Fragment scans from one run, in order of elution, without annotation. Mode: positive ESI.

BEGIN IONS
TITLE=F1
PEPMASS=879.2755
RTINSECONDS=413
474.1036 10
473.1037 43
472.1090 21
471.1075 100
286.0341 4
173.1167 2
172.1169 21
116.0535 3
END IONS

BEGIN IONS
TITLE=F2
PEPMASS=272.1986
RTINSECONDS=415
272.1997 100
270.1902 31
228.2393 5
228.1142 9
202.0905 13
199.1023 12
194.0353 7
187.0844 5
186.0839 17
185.0831 27
184.0769 44
176.0689 8
175.0736 6
172.0757 21
170.0539 5
168.0776 11
160.0704 13
159.0684 49
158.0706 5
146.0703 5
144.0436 10
142.0615 8
132.0490 5
118.0693 9
END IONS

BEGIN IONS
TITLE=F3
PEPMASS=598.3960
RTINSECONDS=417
598.4004 100
596.2981 15
554.8619 7
501.3553 5
421.2474 6
412.2430 5
402.2613 6
387.0164 8
351.2548 8
339.1284 6
337.2060 5
288.1901 9
276.1558 12
266.1534 12
259.9301 6
252.1786 9
230.2176 9
205.1465 8
200.0748 6
188.0970 7
183.2161 7
167.0911 7
144.0818 10
89.0617 7
END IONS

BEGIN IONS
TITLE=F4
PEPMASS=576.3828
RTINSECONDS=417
576.3828 100
574.4488 8
573.4169 6
537.3307 9
535.3821 11
533.3782 9
481.3076 8
442.3320 7
431.1428 10
396.3005 10
387.3299 7
353.3126 10
335.2308 9
316.2169 7
314.2025 7
301.2881 8
296.1982 8
291.1844 9
202.0995 10
199.1203 11
197.0032 12
177.0653 8
144.0818 9
120.0584 10
END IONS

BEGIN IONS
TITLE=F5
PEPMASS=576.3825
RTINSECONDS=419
576.3881 100
573.4388 8
570.3141 8
537.4501 11
525.2772 7
467.4125 5
443.2987 8
409.4016 8
377.2114 9
371.1697 10
368.3506 9
361.1198 7
356.2187 8
324.1214 8
311.1150 9
300.0619 6
281.1360 6
223.1360 6
199.1657 6
177.1303 8
173.0849 10
169.0334 5
133.0840 8
124.1152 7
113.0609 6
END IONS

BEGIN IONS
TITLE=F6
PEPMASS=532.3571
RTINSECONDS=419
532.3562 100
530.4855 9
529.4107 6
472.3174 9
432.1767 7
377.0753 7
306.1766 8
284.2009 11
270.1831 7
229.1491 10
185.0849 9
177.1172 9
175.0696 9
135.1213 7
END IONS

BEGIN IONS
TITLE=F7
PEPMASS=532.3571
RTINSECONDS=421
532.3644 100
530.3953 7
529.3674 5
515.2654 6
500.2137 10
463.2585 7
422.2418 7
306.1533 7
303.1383 9
288.1898 9
276.1555 12
274.1572 8
271.2520 7
266.0700 7
263.1461 9
260.1603 9
259.1802 6
247.7944 9
229.1548 6
206.1976 7
150.0644 6
149.0511 20
89.0556 9
83.0841 7
END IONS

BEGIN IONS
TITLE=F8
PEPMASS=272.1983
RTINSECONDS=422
270.3185 15
270.1876 100
230.1110 12
215.0873 24
214.1256 13
202.0902 19
200.1049 18
188.0790 11
186.0825 50
185.0868 42
184.7982 12
184.0742 74
172.0735 43
170.0952 12
160.0739 38
159.0648 88
146.0624 25
145.0550 11
END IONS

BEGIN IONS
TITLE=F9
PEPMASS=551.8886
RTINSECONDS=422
549.5236 34
513.4006 33
510.3957 22
509.3503 25
490.3125 29
446.4028 32
419.2216 43
376.6781 24
329.2702 25
321.1321 34
313.1749 52
299.3547 32
298.3531 100
296.3186 28
293.2216 35
270.1927 37
211.1049 28
184.1403 24
END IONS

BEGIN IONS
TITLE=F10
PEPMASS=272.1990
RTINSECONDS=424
272.2010 100
270.1869 81
215.0965 7
203.0880 8
188.0641 6
186.9881 8
186.0827 12
185.0819 60
184.0723 73
183.0630 7
182.1475 6
175.0606 12
174.0835 8
173.0797 5
172.0749 17
168.0790 4
161.1140 7
160.0677 14
159.0691 54
145.0549 5
144.0356 5
130.0639 9
END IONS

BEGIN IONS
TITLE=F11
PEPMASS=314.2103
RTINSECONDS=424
314.2108 100
312.3629 16
312.1939 14
296.3336 4
294.1935 6
273.1973 6
216.0979 5
215.0965 6
200.1014 8
189.0770 6
188.0677 24
187.0752 5
186.0479 10
184.0709 13
176.0655 14
175.0630 20
174.0499 6
172.0710 16
159.0626 14
158.0620 7
155.0714 7
147.0667 7
144.0433 5
130.0712 5
81.0687 7
END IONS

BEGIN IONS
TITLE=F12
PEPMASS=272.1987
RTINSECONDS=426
272.2013 100
270.1892 34
254.9394 4
199.1023 4
198.0873 4
188.1009 8
186.0899 21
185.0814 16
184.0732 29
183.1385 5
175.0609 5
173.0723 3
172.0767 22
159.0662 46
156.0815 7
146.0626 5
145.0552 4
END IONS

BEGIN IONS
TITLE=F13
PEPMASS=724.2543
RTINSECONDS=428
721.3555 4
686.2330 10
685.2367 41
684.2399 48
683.2363 100
669.1998 7
668.2039 5
667.2018 14
630.1688 5
627.1639 3
549.2053 8
548.8611 3
494.1609 3
433.1128 4
417.1186 4
415.2651 3
415.1133 6
399.0826 9
369.0687 4
361.0488 5
360.0548 4
359.0456 6
353.0450 3
351.0523 3
333.0403 7
331.0435 3
315.0504 4
83.0495 3
END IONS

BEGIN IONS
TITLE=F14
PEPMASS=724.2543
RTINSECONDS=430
686.2396 10
685.2354 32
684.2367 35
683.2347 100
669.2006 5
668.2086 5
667.2061 16
639.2586 3
627.4204 4
627.1686 7
590.2909 4
439.0153 3
417.1123 7
415.1075 9
405.1701 3
399.0930 3
361.0415 3
359.0465 7
335.1738 3
333.0416 3
328.1277 3
292.9939 5
283.2673 3
279.1150 5
263.0853 6
241.1934 4
223.0496 3
102.1257 3
END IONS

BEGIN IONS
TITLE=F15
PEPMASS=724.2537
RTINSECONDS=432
721.3597 5
690.9457 4
686.2234 27
685.2307 52
684.2322 28
683.2360 100
679.0845 5
669.1974 7
668.2158 12
667.2047 17
513.0841 4
448.7502 6
443.1641 5
435.2959 6
433.1354 6
415.1150 10
403.1060 5
401.0737 4
385.2585 6
361.0468 5
359.0525 17
333.0374 8
331.0518 4
321.3156 4
241.2070 5
223.0596 5
215.1439 5
213.0733 5
END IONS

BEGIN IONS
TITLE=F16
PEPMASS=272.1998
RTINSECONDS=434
272.2013 100
270.1848 43
229.1745 4
201.0770 3
198.0898 5
188.0710 6
187.0735 5
186.0822 3
185.0854 19
184.0744 38
175.0623 11
173.0803 2
172.0832 23
169.0912 5
168.0815 2
160.0755 3
159.0691 22
158.0948 4
142.0692 3
END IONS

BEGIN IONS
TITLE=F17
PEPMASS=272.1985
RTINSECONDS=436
272.2015 100
270.1844 24
229.1502 3
226.1355 3
199.1025 3
198.1054 2
187.0572 3
186.0889 5
185.0848 26
184.8246 4
184.0748 31
183.0697 4
177.0485 4
175.0648 6
173.0826 10
172.0753 20
171.1113 2
170.0873 2
168.0788 3
161.0822 4
160.0645 3
159.0670 36
145.0937 2
143.0815 2
END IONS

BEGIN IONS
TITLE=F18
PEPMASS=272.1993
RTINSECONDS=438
272.2023 100
270.1844 56
216.0990 3
214.1153 4
201.0775 4
199.0939 6
198.1058 3
188.0714 3
186.0886 11
185.0865 13
184.0765 19
183.0701 3
175.0613 5
174.0592 3
173.0809 2
172.0740 22
168.0818 6
160.0648 8
159.0687 33
147.0739 4
143.0741 3
120.0238 3
END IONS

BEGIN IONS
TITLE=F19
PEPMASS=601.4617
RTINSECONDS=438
601.4694 100
599.4019 7
598.9010 3
598.6388 2
598.3931 4
559.4073 3
516.3823 4
509.4387 2
490.3992 3
489.2143 2
433.3042 2
418.6884 4
412.2054 3
409.1956 3
386.2781 2
348.2281 3
261.1707 5
260.1668 18
257.1739 3
178.0511 3
173.1521 3
81.0692 2
END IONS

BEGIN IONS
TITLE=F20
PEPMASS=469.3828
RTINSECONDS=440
469.3859 100
467.2322 2
439.3474 2
429.3181 2
410.3039 2
344.2418 3
286.0719 1
258.1450 1
246.2318 1
237.0079 1
214.2470 2
193.1218 2
172.1152 10
158.0625 2
149.0201 2
116.0517 4
END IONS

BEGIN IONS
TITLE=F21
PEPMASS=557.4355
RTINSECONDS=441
557.4406 100
555.4722 6
554.8591 16
554.3927 14
443.2305 11
436.2000 12
429.3049 13
333.3543 8
302.1738 7
289.2009 20
288.1953 13
286.1700 7
275.1081 14
261.1647 9
226.1255 11
218.1175 8
211.1329 7
202.0541 8
END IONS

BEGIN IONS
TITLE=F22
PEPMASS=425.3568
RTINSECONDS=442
425.3601 100
423.3208 38
407.2670 5
376.2302 5
240.8782 6
189.1723 4
END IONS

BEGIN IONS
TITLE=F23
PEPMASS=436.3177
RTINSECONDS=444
436.3169 100
434.3221 2
432.3141 2
421.3112 2
420.2842 2
404.2809 3
393.2962 3
389.1735 2
381.2764 5
380.2537 10
364.2240 2
354.9774 2
351.2169 2
315.0935 2
267.2133 2
256.9771 2
239.1799 2
233.1460 2
81.0626 3
END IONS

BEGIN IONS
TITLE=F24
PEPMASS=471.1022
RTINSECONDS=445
471.0979 13
469.3825 24
468.4561 6
427.2443 6
300.7552 6
286.0363 6
268.0267 5
174.1200 7
173.1143 13
172.1123 100
128.1441 8
116.0505 19
END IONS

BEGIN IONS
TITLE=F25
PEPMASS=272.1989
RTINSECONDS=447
272.2028 100
270.3191 7
270.1856 48
189.0777 7
188.0711 5
187.0846 5
186.0923 23
185.0817 27
184.0743 39
183.0697 5
175.0681 5
172.0726 19
169.0829 4
168.0815 8
160.0726 11
159.0651 39
130.0644 7
96.0761 5
END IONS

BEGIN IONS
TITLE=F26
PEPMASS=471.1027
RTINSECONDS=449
471.1048 5
469.3954 25
468.2150 8
467.4153 11
368.3529 9
323.0914 15
318.2858 9
314.0922 7
288.0410 13
286.0391 13
173.1279 22
172.1141 100
119.0905 12
116.0562 18
END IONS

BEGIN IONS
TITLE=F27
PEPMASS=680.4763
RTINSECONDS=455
678.4515 12
677.9516 8
677.3984 9
664.4617 13
663.4476 46
639.3821 7
639.1243 13
609.4017 11
608.3861 35
607.3892 74
553.3281 10
552.3320 52
551.3182 100
528.2359 7
498.2608 12
496.2697 47
495.8875 8
495.2617 89
441.2038 10
440.2072 16
439.2043 81
385.1427 10
383.1404 40
363.1637 7
327.0751 8
307.1010 7
283.3078 7
238.1269 8
END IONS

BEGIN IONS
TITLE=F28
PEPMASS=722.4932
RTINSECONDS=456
704.4274 4
686.4412 8
685.4326 100
666.4763 4
665.4792 5
664.4643 13
664.2631 4
663.4431 11
609.4000 7
608.4077 6
607.3918 32
606.9725 3
597.1039 5
553.3256 3
552.3323 12
551.7559 3
551.3267 36
550.5374 2
498.4031 3
497.3110 4
496.2624 6
495.2590 61
441.2068 4
440.2075 3
439.2014 27
384.1359 4
383.1429 7
310.1468 6
END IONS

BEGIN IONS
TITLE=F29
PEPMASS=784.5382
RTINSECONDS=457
664.4288 2
663.4424 3
623.3836 3
607.4086 3
552.3261 4
551.3199 9
496.2577 5
495.2601 10
217.1298 4
124.0883 19
123.0925 8
122.0964 100
END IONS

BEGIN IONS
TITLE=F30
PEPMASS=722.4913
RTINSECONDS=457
686.4463 18
686.3101 5
685.7838 4
685.4363 100
684.3577 4
665.4584 5
664.4603 10
663.4473 12
609.3884 3
608.3901 16
607.3903 58
553.7651 4
553.3392 5
552.3295 24
551.3257 53
518.4238 8
497.2760 5
496.2668 21
495.2675 57
440.2096 5
439.2095 38
413.7835 4
384.1617 4
383.1417 21
365.1873 5
363.1560 5
328.0795 7
327.0643 7
END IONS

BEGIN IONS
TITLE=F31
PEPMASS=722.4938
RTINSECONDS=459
720.4815 4
686.4611 20
686.2097 4
685.4445 100
682.4098 5
664.4587 13
663.4655 20
608.3958 27
608.2386 5
607.3948 70
553.3374 4
552.3307 11
551.3342 58
531.3248 6
497.2780 7
496.2639 20
495.2747 61
441.2247 4
440.2064 11
439.2069 17
403.9805 4
383.1371 15
363.1606 4
327.0762 6
END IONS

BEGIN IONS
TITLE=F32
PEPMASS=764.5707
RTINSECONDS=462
725.3656 9
663.4556 7
659.4171 5
610.4079 5
607.3881 11
567.4285 5
551.3380 5
495.2662 5
439.2098 5
354.8984 5
301.0912 5
257.0830 8
103.1303 14
102.1269 100
END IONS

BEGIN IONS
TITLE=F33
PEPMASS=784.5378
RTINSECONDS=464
780.5491 4
677.4244 5
664.4733 3
663.4684 5
608.3818 7
607.3919 7
551.3299 5
496.2956 4
495.2720 15
455.7990 8
453.2850 9
439.2136 8
383.1393 4
376.1842 5
371.2307 6
363.1693 6
190.9932 5
124.0902 12
123.0974 26
122.0959 100
120.0515 7
END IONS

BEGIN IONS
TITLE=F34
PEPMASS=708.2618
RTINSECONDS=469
687.2521 3
686.2693 3
685.2464 7
671.2218 6
670.2460 8
669.2435 49
668.7498 7
668.2484 54
667.7471 3
667.2448 100
653.2271 9
652.2159 10
651.2104 12
611.1895 4
595.8812 3
435.1282 4
434.1206 3
433.1263 11
417.1199 4
415.1165 5
399.0742 5
385.0863 4
383.0839 10
333.0523 4
319.0365 3
315.0538 6
301.0327 3
299.0304 13
END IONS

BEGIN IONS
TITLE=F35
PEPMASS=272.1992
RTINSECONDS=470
272.2026 100
270.1867 33
257.1647 5
214.1180 3
202.0919 3
199.1031 5
198.0887 4
188.0722 6
185.0831 10
184.0768 11
176.0756 3
175.0621 12
173.0774 10
172.0767 17
169.0922 3
168.0908 6
160.0688 5
159.0681 34
146.0559 4
145.0562 4
132.0499 3
130.0652 4
120.0453 4
END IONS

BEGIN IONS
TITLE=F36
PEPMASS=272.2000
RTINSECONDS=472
272.2019 100
270.1862 48
202.0825 6
187.0854 7
186.0878 16
185.0811 19
184.0765 19
173.0793 5
172.0774 23
168.0876 9
160.0594 5
159.0677 40
158.1917 7
158.0715 6
146.0711 4
145.0560 7
104.0448 7
END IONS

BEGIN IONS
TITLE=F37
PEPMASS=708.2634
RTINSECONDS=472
671.2377 8
670.2253 15
669.2391 43
668.2536 22
667.2443 100
653.2168 17
651.2128 26
611.1820 17
585.9790 12
575.3503 11
569.4790 10
531.1017 10
478.1968 10
440.2054 7
435.1170 12
433.1609 7
415.1104 9
399.0710 8
385.0664 9
383.0786 11
359.0526 9
320.0614 9
317.0670 9
315.0635 12
299.0313 14
279.1205 9
223.0510 7
191.1085 12
END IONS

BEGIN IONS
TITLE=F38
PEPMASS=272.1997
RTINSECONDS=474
272.1989 100
270.3079 4
270.1866 30
241.1766 5
202.0901 4
186.0567 6
185.0879 10
184.0751 10
175.0690 5
172.0777 27
160.0802 4
159.0662 25
147.0655 6
146.0597 9
117.0600 4
END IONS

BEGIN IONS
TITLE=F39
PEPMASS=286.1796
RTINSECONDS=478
284.3288 6
284.2318 5
270.1841 9
245.1443 9
240.2290 5
226.1174 5
215.0982 5
202.0878 10
201.0871 5
200.0794 7
199.1034 6
198.0974 7
190.0852 8
188.0778 5
187.0506 5
186.0555 56
177.0578 7
176.0738 9
175.0633 100
174.0494 6
172.0723 6
162.0552 6
159.0829 6
158.0555 5
147.0666 15
146.0598 5
132.0424 5
130.0650 6
END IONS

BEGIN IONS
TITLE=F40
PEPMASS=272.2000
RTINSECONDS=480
272.2000 100
270.1893 22
259.0990 4
222.1278 6
200.0753 5
186.0922 12
185.0884 9
184.0757 17
173.0785 11
172.0738 11
168.0705 5
161.0742 5
159.0683 12
158.0549 4
END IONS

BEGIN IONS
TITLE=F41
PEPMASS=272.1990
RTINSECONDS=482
272.1969 100
270.1839 33
242.1866 6
231.0103 5
200.1045 8
199.0932 10
198.1222 7
188.0700 7
186.0884 20
185.0822 24
184.0756 23
175.0600 17
173.0753 9
172.0705 7
168.0968 6
160.0716 24
159.0643 45
158.0538 12
147.0651 7
137.9655 5
109.9239 8
END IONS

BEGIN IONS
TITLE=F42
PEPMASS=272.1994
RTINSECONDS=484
272.2012 100
270.2970 6
270.1879 37
207.0584 4
199.0854 7
198.1225 4
185.0812 13
184.8672 3
184.0749 20
176.0653 4
175.0650 4
172.0708 16
168.0808 5
159.0670 29
158.0565 7
146.0574 6
END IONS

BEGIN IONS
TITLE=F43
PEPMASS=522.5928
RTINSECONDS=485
522.5956 100
520.7626 14
520.4922 5
496.7971 9
443.3501 8
401.2253 7
398.9940 13
325.7167 6
298.3514 10
296.3400 8
288.1892 8
270.3075 12
131.0908 8
END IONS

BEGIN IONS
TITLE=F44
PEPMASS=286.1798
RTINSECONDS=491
286.1760 100
270.1909 5
240.1764 5
212.8854 5
212.0863 7
200.0732 6
198.0822 8
189.0653 11
188.0704 19
187.0480 6
186.0520 51
185.8904 5
185.1129 6
184.0785 12
176.0607 23
175.0630 90
174.0837 9
170.0608 9
159.0646 19
146.0589 33
END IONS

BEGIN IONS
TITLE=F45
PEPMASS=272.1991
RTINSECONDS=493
272.2017 100
270.1917 33
240.1481 9
230.1792 6
214.1353 7
212.1439 6
186.0572 5
185.0821 16
184.0750 22
175.0618 10
174.0588 6
173.0766 16
172.0688 11
168.0815 7
167.0913 8
160.0677 8
159.0667 49
END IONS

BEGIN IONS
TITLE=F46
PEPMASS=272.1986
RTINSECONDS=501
272.1995 100
270.1852 28
242.1559 3
229.1241 6
198.0856 3
187.1002 4
186.0826 15
185.0819 5
184.0728 32
175.0593 15
173.0747 3
172.0739 28
170.0856 5
162.0772 4
161.0725 4
160.0710 4
159.0694 18
130.0704 4
120.0434 7
105.0339 3
END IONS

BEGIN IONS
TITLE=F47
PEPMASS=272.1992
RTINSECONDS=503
272.2004 100
270.3119 3
270.1817 52
240.1679 3
201.0945 7
199.0929 6
198.0868 3
186.0542 12
185.0838 22
184.0729 44
182.0615 3
176.0739 5
175.0655 11
173.0812 8
172.0751 21
170.0951 3
169.0824 3
168.0887 5
166.0625 5
160.0720 10
159.0666 31
158.0703 3
103.0516 5
END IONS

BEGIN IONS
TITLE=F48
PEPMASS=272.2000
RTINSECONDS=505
272.2008 100
270.3078 3
270.1862 30
245.1224 4
199.0884 3
189.0771 3
188.0617 5
186.0877 7
185.0844 11
184.0737 39
175.0605 10
174.0920 3
173.0781 7
172.0744 30
168.0854 3
167.0743 2
159.0654 23
158.0623 3
146.0623 7
145.0549 7
112.0191 2
105.0411 4
END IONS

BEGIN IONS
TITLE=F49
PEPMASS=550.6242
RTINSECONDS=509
550.6288 100
548.6083 12
508.3726 4
454.2481 6
435.8536 4
383.7001 4
379.1812 4
363.8735 4
329.3049 4
313.1928 4
300.3592 5
299.3494 4
298.3394 13
297.3399 3
296.3406 5
269.7947 6
259.8785 3
257.9093 4
250.1681 6
177.1669 4
161.9973 4
107.0497 5
END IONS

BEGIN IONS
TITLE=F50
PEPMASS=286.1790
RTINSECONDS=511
284.3406 22
270.1936 13
268.1230 17
226.1741 12
220.8661 13
214.0890 19
211.0871 15
202.0909 11
201.0773 33
200.0753 17
199.1387 21
198.0877 19
189.0730 29
188.0743 18
187.0586 16
186.0534 80
185.1283 22
184.0890 13
176.0734 16
175.0648 100
172.0801 32
159.0662 41
156.0818 15
147.0738 34
146.0564 32
END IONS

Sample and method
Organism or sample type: Pseudomonas aeruginosa
MS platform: microTOF LC
Genotype: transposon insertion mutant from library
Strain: PA14
Extract: ethyl acetate/methanol
Dataset: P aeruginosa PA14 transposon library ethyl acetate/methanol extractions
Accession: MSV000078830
